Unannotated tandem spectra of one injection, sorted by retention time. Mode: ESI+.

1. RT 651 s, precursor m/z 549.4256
549.4292	100
262.2357	36
547.5112	30
296.3186	27
307.1860	20
546.4968	18
290.2429	15
547.3763	12
149.0678	10
263.2390	9
278.2675	9
296.2323	9
308.2010	9
223.0547	8

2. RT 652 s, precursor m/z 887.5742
591.2593	100
609.2703	45
592.2639	39
887.5734	22
610.2729	18
608.2617	14
531.2368	12
869.5634	10
549.2474	8
593.2656	8
559.2341	8
870.5670	7
532.2386	4
611.2756	4
550.2523	3

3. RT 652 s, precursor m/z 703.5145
703.5142	100
591.3860	14
592.3911	5
479.2556	4
322.1537	2
304.1407	2
286.1321	2
480.2600	2
350.1477	2
462.2827	2
434.2830	1
701.5509	1
593.3954	1
647.4554	1
461.2416	1
463.2902	1
351.1486	1

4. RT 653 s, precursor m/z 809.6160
809.6165	100
527.3558	2
528.3624	1

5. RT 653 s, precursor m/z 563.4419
563.4416	100
307.1911	79
161.1081	32
308.1945	18
119.0555	13
262.2374	10
133.0732	7
145.0752	6
159.0914	6
105.0370	5
121.0717	5
162.1102	4
147.0901	4
189.1425	4
187.1252	4
135.0871	3
95.0518	3
149.1052	3
325.1989	3
309.2026	3
285.2043	3
93.0357	3
131.0584	2

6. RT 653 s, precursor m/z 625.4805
622.0289	100
309.2058	60
623.0318	25
310.2098	15
565.4580	14
540.0059	13
477.9843	5
558.0171	5
369.2291	5
566.4646	5
625.4827	5
475.9896	4
279.2138	4
393.9608	4
541.0112	3

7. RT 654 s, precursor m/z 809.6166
809.6164	100
527.3501	1

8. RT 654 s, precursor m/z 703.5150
703.5154	100
591.3873	16
592.3865	7
701.5678	4
479.2568	3
564.4462	2
593.3933	1
565.4449	1
367.1286	1
700.5171	1
480.2555	1
700.5557	1
355.0536	1
304.1383	1
700.6006	1
189.1411	1
334.3012	1
369.2003	1

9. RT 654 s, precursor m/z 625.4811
622.0291	100
309.2073	38
623.0350	27
540.0045	13
310.2113	9
565.4606	9
393.9620	4
566.4620	3
369.2303	3
475.9925	3
558.0185	3
477.9873	3
625.4722	3

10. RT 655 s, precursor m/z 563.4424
563.4417	100
307.1910	41
161.1082	18
308.1931	10
119.0555	6
560.5239	3
162.1133	3
105.0376	3
121.0705	2
107.0538	2
145.0748	2
285.2057	2
171.0930	2
133.0733	2
561.4404	2
187.1266	2
135.0898	2
93.0359	2
173.1071	2
325.2042	2
159.0918	2
91.0185	1
185.1120	1
561.3695	1
163.0879	1
262.2385	1
147.0889	1
309.1973	1

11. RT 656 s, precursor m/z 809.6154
809.6163	100
527.3527	1
128.1147	1
753.5879	1
806.6111	1
670.5466	1
669.5400	1
739.5794	1
807.6055	1
806.5430	1
158.9383	1
806.6599	1
449.2959	1

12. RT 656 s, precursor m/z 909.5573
631.2540	100
909.5568	86
632.2575	37
537.2283	27
555.2391	21
613.2418	18
587.2578	16
581.2123	12
582.2204	9
633.2603	8
614.2495	8
556.2435	7
588.2712	6
628.2392	6
538.2238	5
629.2318	4
599.2291	4

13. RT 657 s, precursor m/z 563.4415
563.4411	100
307.1902	18
308.1950	4
161.1074	2
133.0726	2
309.2020	1
561.3625	1
560.5141	1
95.0515	1
121.0713	1
187.1268	1
325.2020	1
119.0532	1
561.4492	1
145.0748	1
285.2128	1
107.0525	1
159.0916	1

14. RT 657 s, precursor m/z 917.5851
917.5853	100
639.2820	71
885.5579	44
579.2579	38
607.2540	31
640.2853	30
886.5593	26
580.2629	19
552.2729	14
565.2427	12
799.5559	11
608.2573	11
887.5607	9
606.2473	9
503.2437	7
521.2483	7
553.2708	7
641.2864	6
581.2701	6
638.2716	5
566.2486	5
858.5740	5
800.5582	4
801.5600	3
480.2469	3
859.5668	3
504.2408	3
522.2513	3

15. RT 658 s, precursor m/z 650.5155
650.5174	100
586.5168	37
394.2661	25
587.5225	19
330.2632	9
563.4350	8
395.2763	8
332.2812	4
564.4449	4
303.2160	4
647.4312	4
581.4465	3
647.5411	3
588.5187	3
392.2718	3
331.2685	2
333.2828	2
84.9949	2
163.0882	2
404.3134	2
155.0690	2
396.2754	1
137.0553	1
589.4434	1
148.0929	1
447.3592	1
575.4383	1
648.4384	1

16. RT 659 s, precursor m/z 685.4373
685.4372	100
336.3144	1

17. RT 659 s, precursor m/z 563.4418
563.4410	100
307.1904	19
308.1934	5
161.1093	2
560.5135	1
561.4464	1
309.2026	1
173.1090	1
133.0722	1
121.0724	1
95.0508	1
93.0366	1
561.4080	1
135.0884	1
147.0918	1
325.1990	1

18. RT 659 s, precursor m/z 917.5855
917.5855	100
639.2818	75
885.5582	39
579.2597	38
640.2843	28
886.5605	27
607.2530	24
580.2623	20
565.2441	12
552.2717	11
608.2582	10
799.5534	8
887.5629	8
606.2473	7
503.2409	7
521.2530	6
641.2886	6
553.2754	5
858.5745	4
800.5613	4
581.2673	4
566.2458	4
504.2433	3
638.2688	3
609.2628	3
859.5732	3
522.2571	2
547.2280	2

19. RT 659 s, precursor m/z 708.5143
551.3265	100
607.3904	97
495.2625	81
663.4548	80
608.3942	43
664.4579	39
552.3306	37
496.2659	25
439.1984	14
609.3958	9
665.4633	8
553.3337	7
497.2674	5
440.2027	4

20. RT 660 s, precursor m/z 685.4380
685.4376	100

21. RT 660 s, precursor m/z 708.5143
551.3271	100
607.3907	96
495.2624	86
663.4550	75
608.3937	41
664.4589	37
552.3304	35
496.2665	27
439.1988	15
665.4606	8
609.3973	8
553.3335	6
497.2690	5
440.2007	4

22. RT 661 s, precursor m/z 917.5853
917.5838	100
639.2786	88
685.4399	54
579.2595	51
640.2776	41
593.2363	30
643.2884	27
580.2622	27
552.2689	23
886.5621	20
607.2565	19
551.2604	19
686.4490	18
885.5576	17
594.2504	16
641.2844	15
644.2824	13
915.6926	12
565.2401	12
799.5461	11
859.5707	9
608.2642	9
503.2409	9
887.5697	9
888.5829	7
521.2455	7
553.2680	7
581.2691	7

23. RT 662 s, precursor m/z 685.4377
685.4374	100

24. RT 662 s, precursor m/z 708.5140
551.3266	100
607.3910	97
495.2623	82
663.4547	70
608.3934	39
552.3313	38
664.4581	35
496.2654	27
439.1976	15
609.3970	8
665.4617	8
553.3329	8
497.2703	5
440.1996	4

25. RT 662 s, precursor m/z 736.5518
736.5548	100
672.5554	28
480.3079	22
416.3076	14
673.5594	11
669.5441	9
481.3093	8
417.3107	4
74.0592	4
614.5482	3
418.3173	3
670.5495	3
674.5617	3
630.5439	2
482.3081	2
358.3020	1
615.5523	1
671.5523	1
631.5502	1
721.5381	1
374.2946	1

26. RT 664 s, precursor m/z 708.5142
551.3272	100
607.3898	83
495.2625	80
663.4549	59
608.3936	41
552.3314	36
664.4547	31
496.2646	23
439.1960	12
609.3947	9
665.4608	6
452.3068	5
440.2040	4
497.2666	4
553.3423	4
453.3108	4

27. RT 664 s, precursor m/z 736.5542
736.5544	100
669.5455	31
672.5541	25
480.3086	23
416.3057	22
670.5500	11
673.5598	11
481.3098	6
417.3142	6
614.5502	4
674.5668	3
671.5492	3
734.5896	3
482.3137	2
358.2972	2
74.0594	2
454.2942	2
733.5785	2
418.3182	2
420.2851	2
630.5449	1
667.5098	1
369.3394	1
734.5431	1
194.0579	1
600.5358	1
631.5418	1

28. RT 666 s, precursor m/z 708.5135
551.3283	100
607.3909	99
495.2621	83
663.4534	75
552.3286	47
608.3957	45
496.2660	33
664.4599	32
439.2008	16
609.3952	12
665.4582	6
639.4943	6
563.4460	6
497.2727	5
440.1958	5
427.2991	4
705.5720	4
553.3226	4
383.1295	3
706.5622	3

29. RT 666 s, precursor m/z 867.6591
867.6578	100
563.4419	3
799.5716	1
591.2598	1
800.5753	1
585.4009	1
564.4474	1
796.6088	1
801.5804	1
158.9375	1
203.0386	1

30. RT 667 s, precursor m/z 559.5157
559.5153	100
307.1910	26
95.0154	8
149.0698	5
107.0538	2
135.0882	2
308.1935	2
161.0719	2
145.0747	2
119.0552	2
121.0716	2
285.2082	2
93.0360	1
133.0734	1
131.0570	1
147.0903	1
109.0696	1
109.0340	1
161.1075	1
175.1251	1
325.2027	1
173.1095	1
105.0376	1
187.1256	1
163.0863	1
159.0923	1
279.2132	1

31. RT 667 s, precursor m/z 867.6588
867.6588	100
563.4417	3
799.5682	3
800.5758	2
564.4468	2
795.6056	1
586.3988	1
801.5750	1
585.3778	1
865.6024	1
226.9307	1
560.5153	1
591.2537	1
811.4612	1
797.5908	1
565.4635	1

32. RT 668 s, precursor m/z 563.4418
563.4415	100
560.5189	19
307.1906	11
561.5234	5
95.0152	4
308.1930	3
149.0701	2
133.0728	1
161.0714	1
107.0542	1
135.0872	1
121.0710	1
131.0566	1
285.2060	1
105.0390	1
145.0747	1
119.0548	1
173.1078	1
159.0913	1
157.0758	1

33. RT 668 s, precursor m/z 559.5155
559.5153	100
307.1903	5
95.0153	1
149.0701	1
161.0697	1
93.0364	1
157.0742	1

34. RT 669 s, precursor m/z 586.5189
283.2690	100
282.2656	81
299.2928	61
300.2977	42
331.2480	28
538.5374	26
149.0699	25
281.2829	25
285.2065	22
332.2525	18
307.1951	18
267.1966	15
584.4912	13
173.1097	13
308.1949	12
284.2761	11
305.2373	11
211.1239	10
583.4633	10
159.0963	10
539.5381	10
183.0963	8
93.0402	8
212.1353	8
145.0725	8
147.0910	7
161.1064	7
95.0520	7

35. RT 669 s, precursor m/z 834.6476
834.6475	100
496.3193	1

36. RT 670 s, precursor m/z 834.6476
834.6479	100
496.3241	1

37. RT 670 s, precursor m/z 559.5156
559.5148	100
307.1887	4
149.0693	1
557.4467	1
95.0148	1
121.0715	1

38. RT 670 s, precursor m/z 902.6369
834.6464	100
835.6528	46
836.6511	15
856.6287	4

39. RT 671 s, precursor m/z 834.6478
834.6473	100
496.3242	1

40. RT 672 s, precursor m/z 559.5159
559.5157	100
307.1914	4
302.2740	1
121.0674	1
95.0547	1
276.2175	1
149.1038	1
143.0584	1

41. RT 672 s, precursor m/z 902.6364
834.6478	100
835.6506	55
836.6588	12
899.6803	5
857.6336	5
837.6584	4
900.6769	4

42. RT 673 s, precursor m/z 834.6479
834.6484	100
226.9323	1
789.4701	1
831.5930	1

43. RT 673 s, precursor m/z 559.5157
559.5159	100
307.1916	2
302.2732	1
557.4521	1
90.9416	1
557.2546	1
158.9485	1
121.0735	1
135.0941	1
95.0546	1
325.1970	1

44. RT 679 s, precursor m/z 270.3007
270.3010	100
186.1995	25
226.2337	16
184.1823	2
230.1217	2
187.2061	2
107.0549	2
114.0963	2
102.0944	2
154.0404	2

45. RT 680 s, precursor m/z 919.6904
919.6926	100
625.2212	56
643.2322	33
626.2272	19
627.2226	18
644.2325	15
551.2656	13
642.2300	8
645.2282	8
904.5298	7
639.2822	7
583.2078	6
903.5260	6
917.6487	5
917.5851	5
552.2699	5
628.2228	4
593.1915	3
640.2840	3
906.5295	3
646.2452	2
565.2081	2
621.2665	2
595.1942	2
582.2059	2
905.5344	2

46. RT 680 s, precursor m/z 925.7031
925.7009	100
627.2202	51
626.2256	42
625.2197	32
645.2327	29
628.2239	24
644.2310	23
643.2357	19
921.7011	12
923.5368	11
646.2336	9
922.5391	8
905.5232	7
904.5237	7
629.2318	6
585.2143	6
906.5260	5
594.1980	5
593.1963	4
595.1918	4
922.7158	3
642.2262	3
565.1890	3
921.5312	3
647.2385	2
583.2056	2
584.2119	2
566.2007	2

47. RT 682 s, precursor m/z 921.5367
625.2214	100
627.2214	42
643.2336	40
626.2255	40
919.6901	21
644.2325	16
645.2310	13
903.5245	12
628.2229	12
921.5335	10
904.5229	8
642.2203	8
905.5268	8
646.2333	7
593.1956	4
583.2051	4
565.2007	4
566.2048	3
551.2710	3

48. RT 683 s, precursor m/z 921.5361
625.2222	100
626.2242	39
627.2198	35
643.2309	34
644.2335	22
645.2308	19
628.2238	13
919.6898	11
921.5369	9
903.5239	9
904.5254	7
642.2252	7
905.5276	5
593.1906	5
595.1951	5
583.2113	4
646.2343	4
565.1971	4
584.2119	3
552.2735	3
622.2678	3

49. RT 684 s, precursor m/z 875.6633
875.6629	100
872.5840	29
593.2723	17
594.2773	14
873.5884	13
533.2498	5
592.2664	5
871.5699	4
534.2545	4
873.1205	3
595.2836	2
811.4693	2
309.2684	1
812.4647	1

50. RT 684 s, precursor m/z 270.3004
270.3000	100
186.1987	30
226.2359	15
227.2367	3
102.0931	3
88.0403	2
83.0528	2
184.1845	2
268.2466	2
187.1985	2

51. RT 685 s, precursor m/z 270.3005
270.3006	100
186.1986	38
226.2357	14
187.2021	9
83.0502	5
184.1838	4
268.2486	4
227.2404	4
254.2286	3
147.0948	3
97.0675	2

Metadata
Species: Sarcophyton glaucum
Mass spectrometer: maXis
Study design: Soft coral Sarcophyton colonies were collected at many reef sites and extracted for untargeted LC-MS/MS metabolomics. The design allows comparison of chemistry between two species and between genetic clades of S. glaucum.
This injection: method: C18 reverse phase, ESI positive, maXis; extract: dichloromethane-methanol (1:1); latitude and longitude as deposited: 7.18 N, 134.36 E; material: soft coral tissue, dried; genotype: clade F
Project: Sarcophyton coral samples from Palau
Tags: coral
MassIVE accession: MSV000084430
